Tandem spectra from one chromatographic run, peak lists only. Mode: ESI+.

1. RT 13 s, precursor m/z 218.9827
```text
84.955/3
105.023/4
116.987/3
125.985/3
150.070/3
160.991/4
166.072/3
182.960/9
192.990/3
195.053/4
200.935/3
200.970/17
201.974/12
202.968/7
204.966/3
205.036/3
212.981/4
218.981/100
```

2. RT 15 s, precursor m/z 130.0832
```text
78.991/1
83.062/2
84.041/12
84.076/24
84.956/3
86.027/2
102.963/2
103.992/2
112.082/3
130.084/100
```

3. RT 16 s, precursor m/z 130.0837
```text
84.040/16
84.076/23
97.005/8
102.003/6
102.028/6
107.068/8
116.985/7
130.082/100
```

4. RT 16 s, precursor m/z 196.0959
```text
86.069/5
89.055/7
96.040/30
101.056/22
119.086/5
136.042/6
137.052/5
149.033/8
149.133/8
166.025/11
174.041/6
179.046/32
179.156/6
184.010/9
186.038/5
196.097/100
```

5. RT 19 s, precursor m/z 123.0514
```text
79.049/4
88.987/4
94.039/3
96.040/3
107.070/4
123.052/100
```

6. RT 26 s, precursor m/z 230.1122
```text
141.089/6
156.044/6
159.073/9
184.105/5
203.022/6
206.047/18
211.096/5
215.024/7
225.957/5
230.113/100
```

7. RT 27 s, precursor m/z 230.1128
```text
90.945/6
115.086/11
126.126/4
129.947/4
141.067/7
145.065/4
159.068/5
183.044/4
184.107/4
198.081/4
211.070/4
212.102/9
212.975/5
224.979/7
230.112/100
```

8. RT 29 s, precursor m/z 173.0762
```text
84.958/2
95.046/3
97.062/3
105.930/3
113.961/4
125.987/2
128.948/21
143.995/2
148.974/3
149.931/3
150.005/11
173.078/100
```

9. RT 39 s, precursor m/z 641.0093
```text
212.862/47
289.971/58
326.686/55
387.977/68
391.139/89
411.696/66
414.926/58
425.166/55
462.903/68
481.978/58
496.503/76
573.090/68
578.247/58
596.549/58
601.983/61
622.047/100
622.379/63
634.774/58
```

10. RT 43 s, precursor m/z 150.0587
```text
105.028/100
105.960/29
```

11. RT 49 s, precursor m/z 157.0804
```text
74.930/9
85.032/7
106.990/7
127.012/5
135.025/6
142.982/12
146.957/10
157.082/100
```

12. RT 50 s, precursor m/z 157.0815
```text
78.989/7
90.956/8
98.000/8
100.937/6
106.988/25
113.020/11
116.963/12
124.971/14
124.999/8
133.971/12
134.989/17
138.009/9
142.980/12
151.954/10
157.082/100
```

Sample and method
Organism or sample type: Homo sapiens
Acquired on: maXis
Sample: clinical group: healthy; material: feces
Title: DrugMetabolism
Keywords: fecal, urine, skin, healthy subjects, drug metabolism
